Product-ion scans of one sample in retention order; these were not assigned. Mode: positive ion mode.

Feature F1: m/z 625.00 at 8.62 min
```
#1 84.9602	121
#2 105.0704	367
#3 133.0868	185
#4 165.0698	127
#5 196.0891	129
#6 201.0472	135
#7 211.1123	999
#8 212.1163	172
#9 213.1279	128
#10 225.1277	172
#11 235.1137	135
#12 239.1066	174
#13 262.1364	188
#14 277.1595	274
#15 279.0939	145
#16 281.1914	161
#17 295.1696	299
#18 296.2002	149
#19 299.2005	559
#20 321.1822	165
#21 328.3003	178
#22 337.1150	288
#23 343.1324	512
#24 378.1417	132
#25 425.2151	188
#26 429.1889	904
#27 430.2186	421
#28 430.7259	151
#29 496.2640	335
#30 496.7670	160
#31 509.2372	149
#32 518.2769	876
#33 518.7791	498
#34 519.2822	231
#35 557.3665	166
#36 621.4171	240
```

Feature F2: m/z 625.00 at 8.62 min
```
#1 105.0704	322
#2 133.0878	184
#3 152.0623	112
#4 165.0703	127
#5 196.0888	139
#6 198.1041	120
#7 211.1124	999
#8 212.1153	159
#9 213.1273	128
#10 223.1111	159
#11 225.1281	194
#12 235.1129	190
#13 239.1075	301
#14 247.1122	171
#15 262.1361	272
#16 277.1600	386
#17 281.1915	129
#18 295.1700	429
#19 296.2018	109
#20 296.2956	108
#21 299.2009	514
#22 321.1845	152
#23 323.1619	156
#24 328.3008	132
#25 337.1146	242
#26 343.1321	421
#27 378.1415	119
#28 425.2158	170
#29 429.1893	617
#30 430.2214	372
#31 430.7259	165
#32 496.2656	126
#33 518.2774	990
#34 518.7791	517
#35 519.2830	238
#36 621.4172	162
```

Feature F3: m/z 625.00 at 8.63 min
```
#1 105.0703	243
#2 133.0879	142
#3 152.0619	112
#4 165.0703	127
#5 196.0892	142
#6 198.1041	124
#7 211.1123	999
#8 212.1160	157
#9 213.1272	119
#10 223.1120	139
#11 225.1281	173
#12 235.1127	214
#13 237.0919	110
#14 239.1076	319
#15 247.1121	195
#16 262.1357	307
#17 265.1224	103
#18 277.1593	424
#19 280.1468	129
#20 281.1908	106
#21 295.1696	475
#22 296.1769	104
#23 299.2009	485
#24 321.1839	119
#25 323.1622	380
#26 337.1150	189
#27 343.1318	316
#28 425.2151	138
#29 429.1893	335
#30 430.2220	306
#31 430.7259	112
#32 518.2770	756
#33 518.7791	388
#34 519.2816	146
#35 540.2907	112
#36 621.4156	109
```

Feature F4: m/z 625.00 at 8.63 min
```
#1 105.0702	195
#2 152.0617	117
#3 165.0703	128
#4 189.0896	178
#5 196.0891	143
#6 198.1041	125
#7 211.1123	999
#8 212.1156	161
#9 213.1270	134
#10 223.1115	141
#11 225.1273	168
#12 227.1071	124
#13 235.1136	223
#14 239.1075	317
#15 247.1128	199
#16 262.1364	316
#17 265.1595	171
#18 277.1598	419
#19 280.1474	117
#20 283.1705	191
#21 295.1698	470
#22 299.2011	567
#23 300.2050	112
#24 321.1833	109
#25 323.1626	873
#26 324.1660	163
#27 337.1152	152
#28 343.1322	290
#29 425.2156	152
#30 429.1891	194
#31 430.2230	196
#32 518.2777	483
#33 518.7792	254
#34 519.2825	120
#35 540.2903	223
#36 540.7917	123
```

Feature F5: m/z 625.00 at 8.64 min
```
#1 105.0703	112
#2 152.0622	77
#3 165.0703	88
#4 189.0902	190
#5 196.0886	88
#6 198.1038	67
#7 211.1120	616
#8 212.1153	98
#9 213.1268	85
#10 223.1112	88
#11 225.1276	102
#12 227.1072	136
#13 235.1125	122
#14 239.1072	162
#15 247.1125	100
#16 262.1359	158
#17 265.1590	201
#18 277.1594	220
#19 283.1698	204
#20 295.1695	241
#21 299.2010	375
#22 300.2040	80
#23 301.1812	112
#24 323.1618	999
#25 324.1653	208
#26 337.1145	84
#27 343.1319	162
#28 423.1990	72
#29 425.2146	86
#30 429.1883	72
#31 452.2375	88
#32 518.2772	171
#33 518.7780	86
#34 540.2904	260
#35 540.7915	139
#36 557.3655	88
```

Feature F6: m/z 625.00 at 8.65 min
```
#1 105.0703	78
#2 152.0619	45
#3 165.0706	60
#4 171.0811	51
#5 175.0760	59
#6 189.0910	200
#7 196.0889	47
#8 211.1121	371
#9 212.1155	59
#10 213.1270	59
#11 223.1109	50
#12 225.1278	59
#13 227.1073	140
#14 235.1127	65
#15 239.1077	75
#16 262.1357	68
#17 265.1592	189
#18 277.1595	99
#19 283.1699	212
#20 295.1696	113
#21 299.2010	258
#22 300.2044	54
#23 301.1810	118
#24 323.1622	999
#25 324.1657	205
#26 337.1154	52
#27 343.1319	99
#28 423.1998	60
#29 425.2145	51
#30 429.1895	44
#31 452.2391	98
#32 452.7390	46
#33 518.2774	49
#34 540.2899	227
#35 540.7922	126
#36 557.3654	64
```

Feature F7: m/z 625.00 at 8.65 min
```
#1 105.0703	69
#2 128.0624	43
#3 165.0710	56
#4 171.0805	54
#5 175.0759	64
#6 189.0910	217
#7 209.0965	40
#8 211.1120	261
#9 212.1156	44
#10 213.1270	46
#11 225.1282	45
#12 227.1073	151
#13 235.1131	44
#14 265.1593	203
#15 266.1634	40
#16 277.1598	50
#17 283.1702	231
#18 284.1738	45
#19 295.1699	57
#20 299.2012	197
#21 300.2046	41
#22 301.1812	127
#23 323.1624	999
#24 324.1653	207
#25 343.1318	74
#26 423.1998	56
#27 429.1892	41
#28 452.2385	111
#29 452.7400	54
#30 540.2901	196
#31 540.7917	105
#32 557.3654	56
```

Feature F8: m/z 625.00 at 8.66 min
```
#1 105.0705	64
#2 128.0623	42
#3 165.0709	52
#4 171.0807	53
#5 175.0760	68
#6 189.0910	228
#7 211.1121	203
#8 227.1074	159
#9 265.1594	211
#10 266.1632	43
#11 283.1700	243
#12 284.1736	51
#13 299.2013	151
#14 301.1806	133
#15 323.1625	999
#16 324.1656	218
#17 343.1318	67
#18 423.1992	57
#19 429.1891	49
#20 452.2376	111
#21 452.7401	53
#22 511.2517	58
#23 540.2903	144
#24 540.7922	84
#25 557.3661	53
#26 562.3034	52
```

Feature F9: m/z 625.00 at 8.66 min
```
#1 105.0702	65
#2 128.0624	43
#3 165.0709	48
#4 171.0812	57
#5 175.0759	65
#6 189.0911	227
#7 211.1121	167
#8 227.1074	161
#9 265.1594	214
#10 266.1631	41
#11 283.1700	243
#12 284.1732	49
#13 299.2007	113
#14 301.1804	134
#15 323.1623	999
#16 324.1653	212
#17 343.1319	70
#18 423.1998	63
#19 429.1888	61
#20 452.2383	95
#21 452.7399	47
#22 511.2518	96
#23 540.2900	94
#24 540.7920	53
#25 557.3663	45
#26 562.3031	111
#27 562.8048	60
```

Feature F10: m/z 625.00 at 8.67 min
```
#1 105.0701	75
#2 128.0621	43
#3 165.0701	43
#4 171.0803	49
#5 175.0753	59
#6 189.0907	206
#7 211.1120	146
#8 227.1070	149
#9 265.1588	196
#10 283.1693	223
#11 284.1729	45
#12 299.2006	89
#13 301.1797	126
#14 323.1618	999
#15 324.1652	205
#16 337.1142	45
#17 343.1314	83
#18 423.1991	78
#19 429.1888	74
#20 452.2372	77
#21 474.2515	81
#22 511.2513	163
#23 540.2902	62
#24 562.3029	201
#25 562.8045	117
#26 563.3063	52
```

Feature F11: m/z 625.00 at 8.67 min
```
#1 105.0704	119
#2 128.0621	45
#3 133.0883	51
#4 165.0705	46
#5 171.0807	46
#6 175.0762	61
#7 189.0911	207
#8 211.1122	164
#9 227.1077	145
#10 265.1599	190
#11 283.1702	212
#12 284.1736	41
#13 299.2014	78
#14 301.1809	125
#15 321.1837	58
#16 323.1623	999
#17 324.1659	194
#18 337.1147	63
#19 343.1323	119
#20 423.1996	118
#21 429.1892	93
#22 452.2383	59
#23 474.2512	216
#24 474.7534	111
#25 475.2573	43
#26 511.2519	279
#27 512.2552	66
#28 562.3041	324
#29 562.8051	192
#30 563.3077	73
#31 584.3167	41
#32 601.3928	41
#33 619.4010	43
```

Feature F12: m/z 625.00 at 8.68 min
```
#1 105.0703	222
#2 133.0889	100
#3 165.0711	65
#4 189.0913	216
#5 201.0477	61
#6 211.1123	270
#7 227.1075	156
#8 265.1595	196
#9 282.2208	59
#10 283.1702	213
#11 297.1866	59
#12 299.2020	95
#13 301.1803	110
#14 321.1835	111
#15 323.1623	999
#16 324.1659	184
#17 328.3006	64
#18 337.1149	117
#19 343.1318	207
#20 365.2171	79
#21 423.1993	221
#22 425.2145	78
#23 429.1894	121
#24 471.2430	63
#25 474.2509	565
#26 474.7533	275
#27 475.2560	99
#28 511.2516	526
#29 512.2552	133
#30 562.3037	496
#31 562.8051	278
#32 563.3076	121
#33 584.3163	178
#34 584.8174	95
#35 601.3912	77
#36 619.4028	78
```

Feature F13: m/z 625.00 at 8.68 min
```
#1 105.0702	350
#2 133.0874	144
#3 189.0910	186
#4 211.1122	392
#5 227.1072	111
#6 265.1601	160
#7 279.0943	95
#8 281.1920	89
#9 282.2226	111
#10 283.1702	169
#11 299.2021	116
#12 321.1831	185
#13 323.1624	764
#14 324.1654	140
#15 328.3003	106
#16 337.1144	183
#17 343.1324	295
#18 365.2172	203
#19 423.2000	333
#20 425.2156	121
#21 429.1892	119
#22 471.2423	109
#23 474.2516	999
#24 474.7531	492
#25 475.2553	165
#26 496.2649	112
#27 511.2517	859
#28 512.2560	200
#29 562.3040	553
#30 562.8054	313
#31 563.3077	155
#32 584.3161	582
#33 584.8180	332
#34 585.3200	142
#35 601.3918	136
#36 619.4019	129
```

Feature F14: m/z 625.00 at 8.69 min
```
#1 105.0702	417
#2 133.0875	150
#3 189.0912	121
#4 201.0470	96
#5 211.1122	440
#6 265.1603	102
#7 279.0948	103
#8 281.1924	115
#9 282.2221	138
#10 283.1717	96
#11 297.1856	96
#12 299.2039	120
#13 321.1826	209
#14 323.1622	354
#15 328.3005	117
#16 337.1149	184
#17 343.1315	287
#18 365.2170	305
#19 423.1994	317
#20 425.2139	118
#21 471.2429	104
#22 474.2511	908
#23 474.7534	445
#24 475.2556	163
#25 496.2644	348
#26 496.7664	176
#27 511.2519	999
#28 512.2551	226
#29 562.3035	337
#30 562.8047	184
#31 563.3090	111
#32 584.3159	953
#33 584.8181	556
#34 585.3192	224
#35 601.3910	171
#36 619.4019	138
```

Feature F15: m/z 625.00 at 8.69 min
```
#1 105.0701	380
#2 121.0647	85
#3 133.0871	156
#4 201.0467	98
#5 211.1116	418
#6 279.0949	91
#7 281.1900	94
#8 282.2210	137
#9 297.1862	93
#10 298.3468	94
#11 299.2048	115
#12 321.1824	219
#13 323.1628	156
#14 328.3004	113
#15 337.1144	146
#16 343.1315	229
#17 365.2177	297
#18 423.1993	239
#19 425.2152	122
#20 449.2657	97
#21 474.2509	561
#22 474.7523	286
#23 475.2563	98
#24 496.2638	761
#25 496.7662	403
#26 497.2676	138
#27 511.2517	951
#28 512.2552	221
#29 562.3036	150
#30 584.3159	999
#31 584.8173	613
#32 585.3182	241
#33 601.3910	211
#34 606.3306	169
#35 606.8316	86
#36 619.4003	152
```

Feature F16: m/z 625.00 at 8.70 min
```
#1 105.0703	315
#2 121.0647	67
#3 133.0874	124
#4 201.0474	68
#5 211.1122	358
#6 225.1273	66
#7 281.1902	76
#8 282.2206	96
#9 297.1857	66
#10 298.3469	256
#11 299.2086	112
#12 321.1828	190
#13 328.3004	91
#14 337.1147	93
#15 343.1320	148
#16 365.2182	206
#17 423.1997	129
#18 425.2146	84
#19 449.2648	85
#20 474.2511	232
#21 474.7530	118
#22 493.2571	95
#23 496.2639	999
#24 496.7656	522
#25 497.2672	169
#26 511.2514	688
#27 512.2556	160
#28 584.3163	653
#29 584.8179	397
#30 585.3191	146
#31 601.3914	184
#32 606.3289	291
#33 606.8304	181
#34 607.3336	92
#35 613.3396	69
#36 619.4009	100
```

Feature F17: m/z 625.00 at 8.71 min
```
#1 105.0703	257
#2 121.0655	60
#3 133.0882	113
#4 201.0476	61
#5 211.1120	277
#6 279.0945	59
#7 281.1907	66
#8 282.2216	67
#9 297.1859	60
#10 298.3473	404
#11 299.2100	107
#12 299.3513	85
#13 321.1828	178
#14 328.3000	70
#15 337.1152	57
#16 343.1319	92
#17 365.2165	101
#18 423.1996	74
#19 449.2624	57
#20 474.2512	86
#21 493.2571	92
#22 496.2641	999
#23 496.7664	510
#24 497.2672	167
#25 511.2519	512
#26 512.2555	122
#27 518.2781	73
#28 584.3159	318
#29 584.8182	202
#30 585.3192	75
#31 601.3917	163
#32 606.3289	404
#33 606.8315	268
#34 607.3327	119
#35 613.3380	64
#36 619.4013	73
```

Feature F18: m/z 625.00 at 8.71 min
```
#1 105.0702	260
#2 121.0648	66
#3 133.0879	110
#4 201.0473	59
#5 211.1119	318
#6 279.0940	60
#7 281.1917	81
#8 282.2209	67
#9 297.1857	66
#10 298.3473	584
#11 299.2122	126
#12 299.3513	119
#13 321.1830	202
#14 328.2997	66
#15 337.1797	63
#16 343.1320	77
#17 365.2193	59
#18 423.1982	64
#19 493.2588	90
#20 496.2643	999
#21 496.7660	536
#22 497.2680	172
#23 511.2522	567
#24 512.2551	132
#25 518.2775	221
#26 518.7784	107
#27 519.2824	66
#28 584.3161	181
#29 584.8184	106
#30 601.3920	164
#31 606.3295	591
#32 606.8311	365
#33 607.3328	163
#34 613.3408	62
#35 614.3204	66
#36 619.4028	74
```

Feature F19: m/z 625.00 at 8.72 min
```
#1 105.0703	366
#2 121.0657	89
#3 133.0862	117
#4 201.0469	87
#5 211.1124	454
#6 225.1275	83
#7 279.0947	86
#8 281.1907	114
#9 282.2224	77
#10 297.1861	94
#11 298.3477	742
#12 299.2129	151
#13 299.3507	146
#14 321.1830	305
#15 328.3006	99
#16 337.1792	100
#17 343.1329	82
#18 387.2727	78
#19 423.1996	106
#20 429.1888	75
#21 493.2587	108
#22 496.2640	999
#23 496.7663	539
#24 497.2687	180
#25 511.2520	846
#26 512.2550	199
#27 518.2775	728
#28 518.7792	375
#29 519.2816	160
#30 584.3155	120
#31 601.3908	173
#32 606.3295	851
#33 606.8312	503
#34 607.3336	238
#35 614.3207	88
#36 619.4011	107
```

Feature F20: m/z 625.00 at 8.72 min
```
#1 105.0701	269
#2 121.0651	72
#3 133.0875	107
#4 201.0473	70
#5 211.1122	369
#6 215.1064	77
#7 225.1273	69
#8 279.0940	70
#9 281.1914	89
#10 282.2208	62
#11 297.1854	76
#12 298.3475	373
#13 299.2115	120
#14 299.3509	75
#15 321.1828	252
#16 328.3011	79
#17 334.1545	72
#18 335.1624	64
#19 337.1781	78
#20 342.3150	57
#21 423.1993	103
#22 496.2641	445
#23 496.7662	247
#24 497.2669	81
#25 511.2516	667
#26 512.2549	163
#27 515.2694	78
#28 518.2768	999
#29 518.7783	536
#30 519.2814	207
#31 601.3907	82
#32 606.3294	477
#33 606.8312	292
#34 607.3343	133
#35 613.3381	61
#36 619.4006	63
```

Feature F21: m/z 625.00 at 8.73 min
```
#1 105.0701	207
#2 121.0649	64
#3 133.0881	89
#4 177.1127	43
#5 201.0471	50
#6 211.1123	274
#7 212.1158	45
#8 215.1065	109
#9 225.1280	47
#10 279.0945	53
#11 281.1903	85
#12 297.1856	57
#13 298.3472	144
#14 299.2067	82
#15 304.3000	46
#16 321.1830	211
#17 328.3001	55
#18 334.1546	103
#19 335.1612	77
#20 337.1783	55
#21 342.3160	54
#22 423.1996	89
#23 496.2646	166
#24 496.7661	79
#25 511.2516	484
#26 512.2557	125
#27 515.2703	81
#28 518.2772	999
#29 518.7790	545
#30 519.2809	197
#31 519.7831	45
#32 526.2617	49
#33 540.2904	68
#34 606.3298	215
#35 606.8312	120
#36 607.3344	62
```

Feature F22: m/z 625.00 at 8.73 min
```
#1 105.0704	202
#2 121.0649	63
#3 133.0876	90
#4 211.1122	311
#5 212.1154	48
#6 214.0990	49
#7 215.1066	164
#8 225.1284	54
#9 279.0941	54
#10 281.1905	103
#11 297.1852	70
#12 298.3472	61
#13 299.2063	74
#14 304.3007	69
#15 321.1826	231
#16 322.1852	49
#17 328.3002	56
#18 334.1542	154
#19 335.1613	102
#20 337.1765	62
#21 342.3161	63
#22 423.1989	83
#23 461.0586	53
#24 496.2643	71
#25 509.2379	50
#26 511.2517	453
#27 512.2552	109
#28 515.2684	72
#29 518.2767	999
#30 518.7789	540
#31 519.2807	205
#32 519.7824	47
#33 540.2905	179
#34 540.7916	102
#35 606.3306	106
#36 606.8312	63
```

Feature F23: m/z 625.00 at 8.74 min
```
#1 89.0605	55
#2 105.0703	240
#3 121.0656	74
#4 133.0875	101
#5 177.1138	55
#6 201.0474	62
#7 211.1123	401
#8 212.1158	66
#9 214.0991	70
#10 215.1068	237
#11 225.1275	68
#12 279.0941	59
#13 281.1909	172
#14 297.1861	91
#15 299.2032	80
#16 304.3007	114
#17 321.1830	302
#18 322.1853	67
#19 328.2999	73
#20 334.1550	240
#21 335.1608	136
#22 337.1785	87
#23 342.3158	79
#24 423.2003	91
#25 461.0582	79
#26 509.2385	70
#27 511.2527	458
#28 512.2559	109
#29 515.2693	74
#30 518.2773	999
#31 518.7794	530
#32 519.2811	192
#33 540.2906	522
#34 540.7926	302
#35 541.2928	112
#36 606.3304	64
```

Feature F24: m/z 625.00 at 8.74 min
```
#1 84.9602	57
#2 105.0702	239
#3 121.0652	73
#4 133.0876	114
#5 177.1126	54
#6 201.0473	62
#7 211.1122	432
#8 212.1153	68
#9 214.0997	58
#10 215.1072	212
#11 225.1280	75
#12 279.0953	58
#13 281.1906	216
#14 297.1857	89
#15 299.2024	85
#16 304.3010	115
#17 321.1829	328
#18 322.1846	66
#19 328.3002	73
#20 334.1548	203
#21 335.1616	123
#22 337.1771	87
#23 342.3155	75
#24 423.1992	62
#25 461.0590	83
#26 509.2356	65
#27 511.2520	345
#28 512.2548	82
#29 518.2774	623
#30 518.7787	333
#31 519.2828	133
#32 537.2836	82
#33 540.2900	999
#34 540.7921	580
#35 541.2929	201
#36 548.2762	63
```

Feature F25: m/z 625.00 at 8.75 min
```
#1 89.0600	41
#2 105.0703	167
#3 121.0650	52
#4 133.0868	78
#5 196.0887	41
#6 201.0471	41
#7 211.1122	329
#8 212.1152	52
#9 215.1068	106
#10 225.1276	53
#11 279.0935	41
#12 281.1906	163
#13 297.1857	63
#14 299.2007	56
#15 304.3002	57
#16 321.1833	268
#17 322.1855	56
#18 328.3009	48
#19 334.1552	100
#20 335.1619	60
#21 337.1775	67
#22 342.3153	47
#23 509.2388	43
#24 511.2522	180
#25 512.2556	45
#26 518.2767	220
#27 518.7788	110
#28 519.2833	54
#29 537.2836	61
#30 540.2905	999
#31 540.7921	579
#32 541.2934	195
#33 541.7949	42
#34 548.2772	59
#35 562.3045	67
```

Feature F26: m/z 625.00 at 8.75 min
```
#1 83.0856	59
#2 84.9601	92
#3 89.0600	84
#4 95.0860	46
#5 105.0704	205
#6 109.1016	41
#7 121.0652	56
#8 133.0876	86
#9 187.1136	63
#10 211.1125	348
#11 212.1154	48
#12 215.1070	53
#13 225.1284	55
#14 279.0937	42
#15 281.1917	159
#16 294.1875	56
#17 297.1871	56
#18 299.2010	60
#19 321.1841	308
#20 322.1862	69
#21 334.1559	53
#22 337.1784	62
#23 511.2537	149
#24 518.2786	88
#25 518.7806	54
#26 537.2843	65
#27 540.2925	999
#28 540.7938	566
#29 541.2957	195
#30 541.7966	46
#31 548.2797	60
#32 562.3063	181
#33 562.8075	102
#34 563.3113	57
```

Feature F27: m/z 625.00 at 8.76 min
```
#1 105.0703	184
#2 121.0652	62
#3 133.0871	78
#4 152.0630	47
#5 165.0714	48
#6 187.1122	155
#7 194.0977	50
#8 196.0886	61
#9 201.0469	51
#10 211.1121	515
#11 212.1153	88
#12 225.1264	85
#13 279.0938	60
#14 281.1906	174
#15 294.1858	110
#16 297.1859	84
#17 299.2014	79
#18 315.1956	65
#19 321.1832	467
#20 322.1861	100
#21 328.3003	59
#22 337.1783	85
#23 342.3159	53
#24 509.2374	48
#25 511.2525	245
#26 512.2562	58
#27 518.2783	48
#28 537.2836	70
#29 540.2903	999
#30 540.7921	560
#31 541.2937	193
#32 541.7954	46
#33 548.2756	56
#34 562.3044	493
#35 562.8058	278
#36 563.3088	127
```

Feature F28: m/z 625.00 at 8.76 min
```
#1 105.0702	190
#2 121.0654	74
#3 133.0871	105
#4 152.0622	67
#5 153.0699	65
#6 165.0701	68
#7 187.1122	285
#8 194.0974	92
#9 196.0889	87
#10 201.0473	67
#11 211.1122	815
#12 212.1150	133
#13 213.1260	61
#14 225.1273	125
#15 269.1910	67
#16 279.0948	64
#17 281.1906	211
#18 294.1864	208
#19 297.1851	89
#20 299.2011	101
#21 315.1964	120
#22 321.1833	806
#23 322.1869	183
#24 328.3003	61
#25 337.1779	108
#26 357.1671	80
#27 479.2869	66
#28 511.2524	361
#29 512.2562	80
#30 540.2906	726
#31 540.7920	391
#32 541.2932	140
#33 562.3035	999
#34 562.8054	587
#35 563.3071	221
#36 570.2892	66
```

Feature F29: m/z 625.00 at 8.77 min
```
#1 105.0703	138
#2 133.0877	78
#3 152.0625	70
#4 153.0694	62
#5 165.0716	67
#6 187.1123	258
#7 194.0969	70
#8 196.0893	101
#9 197.0960	59
#10 211.1122	867
#11 212.1156	158
#12 213.1258	62
#13 225.1276	127
#14 269.1911	113
#15 281.1906	198
#16 294.1862	179
#17 297.1863	82
#18 299.2010	101
#19 315.1958	104
#20 321.1830	892
#21 322.1867	194
#22 337.1777	118
#23 343.1325	78
#24 357.1678	67
#25 479.2840	78
#26 511.2524	281
#27 512.2556	65
#28 540.2903	271
#29 540.7921	149
#30 541.2938	59
#31 559.2950	61
#32 562.3039	999
#33 562.8056	559
#34 563.3065	220
#35 570.2891	69
#36 584.3163	73
```

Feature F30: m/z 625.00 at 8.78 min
```
#1 105.0703	96
#2 133.0871	52
#3 152.0624	76
#4 153.0697	68
#5 165.0706	67
#6 187.1122	177
#7 194.0973	57
#8 196.0889	107
#9 197.0954	69
#10 210.1057	54
#11 211.1122	915
#12 212.1154	154
#13 213.1258	56
#14 225.1277	142
#15 229.1232	62
#16 269.1907	258
#17 270.1938	52
#18 281.1910	186
#19 294.1865	118
#20 297.1859	102
#21 299.2011	91
#22 315.1957	76
#23 321.1831	999
#24 322.1862	214
#25 337.1777	166
#26 343.1325	93
#27 357.1674	55
#28 479.2821	75
#29 511.2526	194
#30 540.2905	91
#31 540.7926	50
#32 562.3035	721
#33 562.8056	427
#34 563.3067	162
#35 584.3162	149
#36 584.8186	88
```

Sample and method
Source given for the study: cover crops
Study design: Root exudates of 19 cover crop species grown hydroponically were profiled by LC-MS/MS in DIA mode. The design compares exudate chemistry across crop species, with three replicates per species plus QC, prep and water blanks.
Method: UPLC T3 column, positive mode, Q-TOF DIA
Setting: hydroponic
Material: root exudate
Dataset: CoverCrop RootExudates LCMS/MS DIA
Repository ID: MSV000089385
